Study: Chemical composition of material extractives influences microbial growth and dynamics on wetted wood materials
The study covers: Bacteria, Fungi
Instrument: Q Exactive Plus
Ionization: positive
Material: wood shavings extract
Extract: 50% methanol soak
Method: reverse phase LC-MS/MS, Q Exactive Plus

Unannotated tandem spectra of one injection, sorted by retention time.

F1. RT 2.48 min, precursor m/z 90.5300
# m/z | Intensity
56.965 | 100
72.937 | 36
65.039 | 24
72.081 | 12
70.012 | 11
61.007 | 7
82.014 | 4
70.980 | 4
72.044 | 3
71.029 | 3
60.958 | 2

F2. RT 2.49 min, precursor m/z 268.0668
# m/z | Intensity
195.101 | 100
177.091 | 60
113.964 | 56
98.984 | 27
113.023 | 24
72.937 | 8
85.028 | 8
186.969 | 6
199.978 | 5
249.843 | 5
169.014 | 5
185.847 | 4
222.063 | 4
128.122 | 4
145.049 | 4
159.031 | 4

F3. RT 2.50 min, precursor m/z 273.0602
# m/z | Intensity
163.039 | 100
214.963 | 45
135.044 | 29
118.942 | 15
74.953 | 10
191.034 | 10
117.959 | 9
185.985 | 9
232.973 | 8
183.039 | 7
117.018 | 6
159.159 | 6
212.932 | 6
64.003 | 6

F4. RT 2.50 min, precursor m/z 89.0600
# m/z | Intensity
61.029 | 100
56.965 | 68
72.044 | 49
70.065 | 28
72.081 | 14

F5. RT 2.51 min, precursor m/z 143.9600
# m/z | Intensity
127.039 | 100
84.960 | 71
99.044 | 27
103.955 | 11
104.008 | 6
97.101 | 6
85.028 | 5
57.034 | 5
125.024 | 5
122.019 | 4
121.966 | 4
55.054 | 4
83.085 | 4
71.049 | 4
79.054 | 3
126.972 | 3
108.961 | 3
107.085 | 3
97.065 | 3
125.096 | 3
85.065 | 3
69.033 | 3

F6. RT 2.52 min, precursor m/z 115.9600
# m/z | Intensity
75.026 | 100
88.076 | 94
70.065 | 29
72.044 | 24
56.965 | 22
87.044 | 21
69.070 | 20
97.065 | 14
55.018 | 12
59.049 | 10
93.036 | 8
74.938 | 7
73.065 | 7
89.041 | 5
72.081 | 5
89.059 | 5
71.049 | 4
98.961 | 4
70.073 | 4
99.044 | 3

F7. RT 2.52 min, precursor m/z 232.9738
# m/z | Intensity
217.107 | 100
173.081 | 52
111.044 | 28
155.070 | 27
88.076 | 26
194.940 | 20
118.942 | 10
74.953 | 10
129.054 | 8
172.976 | 8
56.965 | 8
172.954 | 7
187.968 | 6
113.963 | 6
214.963 | 6
115.039 | 6
113.023 | 5
72.937 | 5
85.028 | 5
129.126 | 5
99.043 | 5

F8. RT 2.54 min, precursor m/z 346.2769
# m/z | Intensity
75.026 | 100
286.219 | 59
304.230 | 30
117.073 | 16
287.222 | 7
242.230 | 6
93.036 | 5
230.212 | 5
167.034 | 4
89.042 | 3

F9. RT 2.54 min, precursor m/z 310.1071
# m/z | Intensity
310.106 | 100
266.080 | 42
113.963 | 7
267.083 | 4
101.059 | 4
168.903 | 4
108.090 | 3
161.847 | 3
63.957 | 3
116.962 | 3
53.061 | 2

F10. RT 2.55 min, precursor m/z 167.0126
# m/z | Intensity
84.960 | 100
73.065 | 16
105.963 | 12
149.023 | 9
111.020 | 7
126.972 | 7
142.967 | 5
121.101 | 5
59.049 | 5
135.044 | 5
124.956 | 5
149.045 | 4
125.986 | 4
108.961 | 4
107.049 | 4
107.085 | 4
105.033 | 4
79.054 | 3
93.070 | 3
103.956 | 3
149.952 | 3
125.964 | 3
85.945 | 3
149.096 | 3

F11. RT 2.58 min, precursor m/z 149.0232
# m/z | Intensity
149.023 | 100
73.065 | 37
59.049 | 20
121.028 | 15
132.004 | 10
130.966 | 7
105.033 | 4
89.940 | 4
122.019 | 4
104.008 | 3
84.959 | 3
72.937 | 2
115.038 | 2
131.930 | 2
113.940 | 2
131.049 | 2
87.044 | 2
65.039 | 1
130.008 | 1
93.033 | 1
93.070 | 1
112.956 | 1
105.963 | 1
113.963 | 1
121.064 | 1
122.031 | 1

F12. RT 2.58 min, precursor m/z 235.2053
# m/z | Intensity
217.106 | 100
173.081 | 62
155.070 | 54
189.021 | 51
218.110 | 37
86.096 | 31
111.044 | 28
163.005 | 23
170.996 | 22
207.031 | 22
101.059 | 21
179.106 | 19
116.963 | 18
89.059 | 18
174.085 | 15
217.195 | 15
144.994 | 14
189.006 | 12
100.112 | 9
57.070 | 9
156.073 | 8
199.097 | 8
217.086 | 7
141.018 | 7
127.039 | 5
83.049 | 5
235.204 | 5
130.978 | 5

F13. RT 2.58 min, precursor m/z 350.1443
# m/z | Intensity
139.039 | 100
171.065 | 94
111.044 | 15
85.028 | 6
167.069 | 4
142.123 | 4
132.023 | 3
55.906 | 3
85.888 | 3
54.925 | 3

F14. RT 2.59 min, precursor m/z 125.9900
# m/z | Intensity
99.044 | 100
85.028 | 35
57.034 | 22
84.960 | 13
53.002 | 11
81.070 | 10
81.033 | 7
109.101 | 7
109.028 | 6
69.034 | 5
79.054 | 5
95.013 | 5
109.065 | 4
85.945 | 3
67.054 | 3
56.965 | 3
89.940 | 3

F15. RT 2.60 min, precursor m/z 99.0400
# m/z | Intensity
56.965 | 100
70.013 | 47
61.007 | 43
81.070 | 39
79.018 | 22
72.937 | 20
83.085 | 12
78.999 | 11
71.049 | 10
79.054 | 10
77.999 | 10
88.004 | 9
90.947 | 7
55.054 | 6
70.980 | 5
87.004 | 5
74.937 | 2

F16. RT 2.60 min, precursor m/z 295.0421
# m/z | Intensity
157.050 | 100
115.039 | 23
84.081 | 16
129.018 | 15
158.053 | 13
190.087 | 10
58.065 | 3
149.023 | 3
153.956 | 3
286.828 | 3
257.210 | 3
84.085 | 2
230.945 | 2

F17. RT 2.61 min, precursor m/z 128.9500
# m/z | Intensity
83.085 | 100
69.070 | 98
55.055 | 97
84.081 | 58
71.049 | 48
111.080 | 46
88.076 | 30
83.049 | 29
70.942 | 24
100.047 | 24
84.044 | 22
101.060 | 22
111.968 | 20
59.049 | 20
111.044 | 19
56.965 | 18
96.961 | 17
73.065 | 11
128.951 | 11
89.060 | 10
69.033 | 10
68.997 | 9
78.997 | 7
111.117 | 6
100.991 | 6
85.029 | 5
55.935 | 5
87.081 | 5

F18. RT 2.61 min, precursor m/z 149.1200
# m/z | Intensity
73.065 | 100
59.049 | 54
121.028 | 40
132.003 | 31
130.966 | 19
105.033 | 10
104.009 | 10
89.940 | 9
122.019 | 8
84.960 | 7
87.044 | 6
93.033 | 5
65.038 | 5
115.039 | 5
131.930 | 5
80.992 | 4
113.963 | 4
131.049 | 4
74.068 | 4
113.940 | 4
72.937 | 4
105.963 | 4
93.070 | 2
103.955 | 2
112.956 | 2
96.033 | 2

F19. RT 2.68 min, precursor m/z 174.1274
# m/z | Intensity
174.127 | 100
132.003 | 35
113.023 | 29
133.929 | 27
68.997 | 25
97.028 | 23
94.965 | 22
132.081 | 21
157.050 | 19
109.101 | 19
123.007 | 19
129.018 | 19
101.023 | 16
111.044 | 16
85.028 | 15
67.054 | 14
115.039 | 10
69.033 | 9
83.049 | 8
155.070 | 8
95.085 | 7
127.039 | 7
126.956 | 6
85.945 | 6
139.112 | 6
155.974 | 6
131.929 | 6
104.009 | 6

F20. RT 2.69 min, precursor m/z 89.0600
# m/z | Intensity
61.028 | 100
56.965 | 83
72.044 | 54
70.065 | 32
72.081 | 26
89.059 | 9
70.012 | 9

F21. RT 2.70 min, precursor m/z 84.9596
# m/z | Intensity
56.965 | 100
84.960 | 37
67.054 | 35
67.017 | 22
79.977 | 20
65.038 | 19
70.905 | 16

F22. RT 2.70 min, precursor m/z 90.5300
# m/z | Intensity
56.965 | 100
72.937 | 24
65.039 | 19
72.081 | 14
70.013 | 10
61.007 | 9
70.980 | 9
72.044 | 2

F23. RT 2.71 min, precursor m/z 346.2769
# m/z | Intensity
75.026 | 100
286.219 | 62
304.230 | 28
117.073 | 15
93.036 | 8
287.222 | 6
242.231 | 5
230.212 | 5
89.042 | 5
305.234 | 4

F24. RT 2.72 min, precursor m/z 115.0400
# m/z | Intensity
69.070 | 100
88.075 | 77
75.026 | 72
97.065 | 41
79.054 | 37
56.965 | 36
87.044 | 34
70.065 | 31
55.018 | 23
115.039 | 21
96.081 | 19
73.065 | 19
74.938 | 14
72.937 | 13
72.081 | 11
59.049 | 8
67.054 | 8
69.033 | 7
55.054 | 6
70.073 | 6
93.036 | 6
97.028 | 3
68.049 | 3
77.038 | 3
59.031 | 3
74.060 | 3
71.049 | 3
80.057 | 2

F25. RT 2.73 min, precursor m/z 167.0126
# m/z | Intensity
84.960 | 100
73.065 | 16
105.963 | 12
149.023 | 10
126.972 | 6
111.020 | 6
149.045 | 6
59.049 | 5
125.986 | 5
107.085 | 5
79.054 | 5
103.956 | 4
108.961 | 4
121.101 | 4
107.049 | 4
124.956 | 3
93.070 | 3
142.967 | 3
85.945 | 3
105.033 | 3
135.044 | 3
109.065 | 3
149.952 | 2

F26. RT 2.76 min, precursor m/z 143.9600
# m/z | Intensity
84.960 | 100
127.039 | 48
99.044 | 14
103.955 | 11
104.009 | 8
122.019 | 7
97.101 | 6
55.055 | 5
85.028 | 4
121.966 | 4
126.972 | 4
125.023 | 4
108.961 | 4
97.065 | 4
83.085 | 4
71.049 | 3
102.013 | 3
85.945 | 3
81.070 | 3
125.096 | 3
98.060 | 3
69.033 | 3
62.929 | 3
69.070 | 2
57.034 | 2
107.085 | 2

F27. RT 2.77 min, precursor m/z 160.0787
# m/z | Intensity
84.960 | 100
129.018 | 72
113.964 | 72
133.065 | 54
68.997 | 49
118.032 | 39
101.023 | 31
99.969 | 26
75.026 | 25
92.053 | 24
97.969 | 19
98.961 | 18
114.965 | 15
117.980 | 15
125.986 | 14
101.060 | 13
127.039 | 12
72.937 | 10
117.070 | 10
141.958 | 9
56.942 | 9
114.956 | 6
134.068 | 6
129.055 | 6
127.979 | 4
115.964 | 3
119.031 | 3
105.070 | 3

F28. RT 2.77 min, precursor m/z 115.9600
# m/z | Intensity
75.026 | 100
88.076 | 63
69.070 | 26
56.965 | 24
70.065 | 22
59.049 | 11
93.036 | 9
73.065 | 9
97.064 | 9
74.938 | 9
87.044 | 6
98.961 | 6
72.081 | 6
89.041 | 5
89.059 | 5
55.018 | 5
115.964 | 2
55.054 | 2
71.049 | 2

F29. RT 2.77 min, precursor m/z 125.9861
# m/z | Intensity
84.960 | 100
99.044 | 80
81.070 | 60
81.033 | 36
85.028 | 35
109.101 | 31
109.028 | 27
89.940 | 23
57.034 | 22
80.993 | 20
69.033 | 20
67.935 | 17
79.054 | 16
85.945 | 13
56.965 | 13
67.054 | 12
53.002 | 12
107.085 | 11
99.003 | 11
109.065 | 11
78.997 | 10
84.938 | 9
83.049 | 9
85.065 | 6
108.962 | 5
69.070 | 4
97.028 | 4
97.064 | 4

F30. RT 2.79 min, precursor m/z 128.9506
# m/z | Intensity
68.997 | 100
83.085 | 36
55.054 | 35
69.070 | 30
71.049 | 18
111.080 | 17
84.081 | 15
101.060 | 9
111.044 | 9
83.049 | 9
84.044 | 8
59.049 | 8
88.076 | 7
101.023 | 6
128.951 | 6
111.968 | 6
69.033 | 6
70.942 | 6
93.070 | 3
55.018 | 3
73.065 | 3
67.054 | 3
96.961 | 3
89.059 | 3
55.935 | 3
82.073 | 2
84.089 | 2

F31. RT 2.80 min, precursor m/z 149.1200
# m/z | Intensity
73.065 | 100
59.049 | 54
121.028 | 45
132.003 | 36
130.966 | 20
89.940 | 13
104.008 | 12
105.033 | 11
122.019 | 10
113.964 | 6
65.038 | 6
87.044 | 5
131.049 | 5
96.033 | 5
84.959 | 5
72.937 | 4
74.068 | 4
93.033 | 4
112.956 | 2
131.930 | 2
113.940 | 2

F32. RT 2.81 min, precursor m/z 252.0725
# m/z | Intensity
120.057 | 100
149.023 | 86
163.075 | 24
165.971 | 13
152.047 | 10
105.033 | 9
113.964 | 9
101.060 | 8
59.049 | 8
162.103 | 7
89.023 | 7
71.013 | 6
98.984 | 6
209.961 | 6
121.060 | 6
190.988 | 6
214.078 | 6
56.965 | 5
79.989 | 5
169.198 | 5

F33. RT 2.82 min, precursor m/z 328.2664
# m/z | Intensity
98.984 | 100
75.026 | 86
246.863 | 12
286.221 | 8
93.036 | 5
296.093 | 5
117.073 | 4
277.085 | 4
304.229 | 4
294.368 | 3
99.089 | 3
89.043 | 3
60.989 | 2

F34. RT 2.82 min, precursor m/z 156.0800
# m/z | Intensity
156.081 | 100
125.023 | 20
115.964 | 18
113.963 | 13
97.028 | 11
72.937 | 7
95.085 | 6
69.070 | 5
109.101 | 5
74.937 | 4
67.054 | 4
143.034 | 4
81.070 | 4
93.070 | 3
56.965 | 3
97.065 | 3
111.080 | 3
111.044 | 3
69.033 | 3
139.075 | 3
95.049 | 2
139.112 | 2
114.965 | 2
121.101 | 2
83.049 | 2
68.997 | 2
97.101 | 2
83.085 | 1

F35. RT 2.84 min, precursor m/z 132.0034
# m/z | Intensity
72.937 | 100
113.964 | 68
115.964 | 36
75.026 | 20
88.004 | 15
73.065 | 14
117.959 | 14
78.999 | 11
87.044 | 9
89.002 | 8
90.948 | 8
105.070 | 7
79.996 | 6
115.039 | 5
71.049 | 4
69.033 | 3
86.060 | 2
91.054 | 2
98.961 | 2
67.054 | 2

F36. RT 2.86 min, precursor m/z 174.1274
# m/z | Intensity
174.128 | 100
132.003 | 62
125.023 | 23
111.044 | 21
133.928 | 21
67.054 | 21
104.009 | 21
109.101 | 18
85.028 | 12
115.039 | 11
113.941 | 10
113.963 | 9
126.955 | 9
132.080 | 9
155.070 | 9
129.018 | 9
101.060 | 9
97.065 | 9
113.024 | 8
131.086 | 8
130.966 | 8
97.028 | 8
83.049 | 7
122.020 | 7
100.957 | 7
95.086 | 6
133.007 | 6
115.075 | 6

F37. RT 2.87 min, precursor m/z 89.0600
# m/z | Intensity
61.029 | 100
56.965 | 84
72.044 | 69
70.065 | 46
72.081 | 27
89.060 | 20
61.007 | 8

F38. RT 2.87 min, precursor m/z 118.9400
# m/z | Intensity
91.054 | 100
88.004 | 12
101.023 | 12
115.964 | 12
75.026 | 11
73.028 | 10
77.023 | 10
102.013 | 9
56.942 | 8
58.065 | 7
56.965 | 5
72.937 | 5
60.987 | 4
76.026 | 4
82.013 | 3
113.963 | 3
92.052 | 3
70.012 | 3
78.998 | 3
100.957 | 3
59.930 | 2

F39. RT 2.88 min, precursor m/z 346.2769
# m/z | Intensity
75.026 | 100
286.219 | 59
304.230 | 30
117.073 | 16
93.037 | 7
287.223 | 7
242.230 | 5
89.042 | 4
305.233 | 3

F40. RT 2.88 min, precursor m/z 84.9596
# m/z | Intensity
56.965 | 100
84.960 | 36
67.054 | 33
67.017 | 28
53.002 | 18

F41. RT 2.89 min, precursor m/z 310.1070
# m/z | Intensity
310.106 | 100
266.081 | 40
267.085 | 3
178.874 | 2
107.117 | 2
125.919 | 2
149.024 | 2
59.049 | 2

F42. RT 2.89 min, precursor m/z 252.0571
# m/z | Intensity
120.057 | 100
149.023 | 78
163.075 | 12
59.049 | 10
152.046 | 9
121.060 | 8
113.963 | 8
105.033 | 7
162.101 | 6
140.960 | 6
161.996 | 6
95.085 | 5
77.893 | 5
194.938 | 5
89.930 | 5
65.063 | 4

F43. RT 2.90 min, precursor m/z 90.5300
# m/z | Intensity
56.965 | 100
72.937 | 28
65.039 | 23
72.081 | 23
70.013 | 12
61.007 | 5
72.044 | 4
70.980 | 3
66.997 | 3
71.029 | 2

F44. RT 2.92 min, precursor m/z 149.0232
# m/z | Intensity
149.023 | 100
73.065 | 42
59.049 | 18
121.028 | 16
132.003 | 9
130.966 | 6
105.033 | 5
89.940 | 4
104.009 | 4
122.019 | 2
65.039 | 2
131.049 | 2
87.044 | 2
84.959 | 2
72.937 | 2
93.033 | 2
78.997 | 2
122.032 | 1
113.940 | 1
96.033 | 1
130.008 | 1
112.955 | 1

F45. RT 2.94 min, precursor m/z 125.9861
# m/z | Intensity
84.960 | 100
81.070 | 74
99.044 | 59
81.033 | 38
109.029 | 38
109.101 | 36
69.033 | 28
67.054 | 25
79.054 | 25
89.940 | 24
85.028 | 24
67.935 | 18
56.965 | 18
109.065 | 16
80.992 | 10
83.049 | 9
85.064 | 9
107.086 | 9
85.945 | 9
57.033 | 8
111.020 | 8
108.961 | 7
69.070 | 7
55.018 | 6
71.049 | 6
108.044 | 6
53.039 | 6
90.903 | 6

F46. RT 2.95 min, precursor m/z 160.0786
# m/z | Intensity
84.960 | 100
113.964 | 62
133.065 | 54
129.018 | 48
118.032 | 32
68.997 | 32
99.969 | 27
75.026 | 25
92.052 | 19
98.961 | 18
117.980 | 17
101.023 | 17
97.969 | 16
114.965 | 15
72.937 | 13
115.964 | 9
125.986 | 8
114.956 | 8
105.070 | 8
117.070 | 7
101.060 | 7
141.959 | 7
134.068 | 6
56.942 | 6
116.972 | 6
74.042 | 3
130.021 | 3
120.028 | 3

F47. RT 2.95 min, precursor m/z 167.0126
# m/z | Intensity
84.960 | 100
105.963 | 14
73.065 | 14
149.023 | 9
149.045 | 7
111.020 | 7
59.049 | 6
126.971 | 6
142.966 | 5
107.085 | 4
108.961 | 4
125.986 | 4
121.101 | 4
149.953 | 4
103.955 | 4
124.956 | 3
85.945 | 3
93.070 | 3
105.033 | 3
125.964 | 3
135.044 | 3
149.059 | 3
79.054 | 3
113.940 | 3
121.064 | 3

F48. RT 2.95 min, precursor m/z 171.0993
# m/z | Intensity
130.966 | 100
139.039 | 69
111.044 | 36
171.099 | 34
89.940 | 32
128.950 | 28
157.013 | 26
69.070 | 26
112.956 | 24
109.959 | 22
107.085 | 22
84.959 | 20
89.071 | 18
96.961 | 17
72.937 | 16
93.070 | 16
125.096 | 16
135.116 | 14
98.961 | 13
83.085 | 12
113.963 | 12
97.065 | 11
130.008 | 11
111.080 | 11
153.127 | 10
95.086 | 9
72.044 | 7
109.101 | 7

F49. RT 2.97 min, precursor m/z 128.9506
# m/z | Intensity
68.997 | 100
55.054 | 58
83.085 | 57
69.070 | 44
84.081 | 30
111.080 | 26
71.049 | 21
88.075 | 14
111.968 | 14
59.049 | 14
70.942 | 13
84.044 | 12
128.951 | 11
113.060 | 11
83.049 | 10
101.059 | 10
55.934 | 6
73.065 | 5
111.044 | 5
69.033 | 5
67.054 | 4
96.961 | 4
101.023 | 4
55.018 | 4
57.070 | 3
111.117 | 3
87.044 | 3
111.087 | 3

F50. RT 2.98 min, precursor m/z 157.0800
# m/z | Intensity
157.084 | 100
115.964 | 85
111.968 | 42
125.023 | 42
97.028 | 36
69.070 | 22
74.937 | 20
106.992 | 20
78.997 | 18
56.965 | 18
97.065 | 12
139.112 | 12
95.085 | 11
95.973 | 9
93.070 | 9
113.964 | 9
111.080 | 9
143.034 | 9
139.075 | 8
81.070 | 8
121.101 | 8
68.997 | 8
102.091 | 7
83.049 | 7
69.033 | 5
83.085 | 5
139.039 | 4
67.054 | 4

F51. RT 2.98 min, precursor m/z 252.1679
# m/z | Intensity
120.057 | 100
149.023 | 83
59.049 | 14
163.076 | 10
101.059 | 8
105.033 | 8
121.029 | 7
73.028 | 7
144.959 | 6
115.091 | 6
95.086 | 5
79.952 | 5
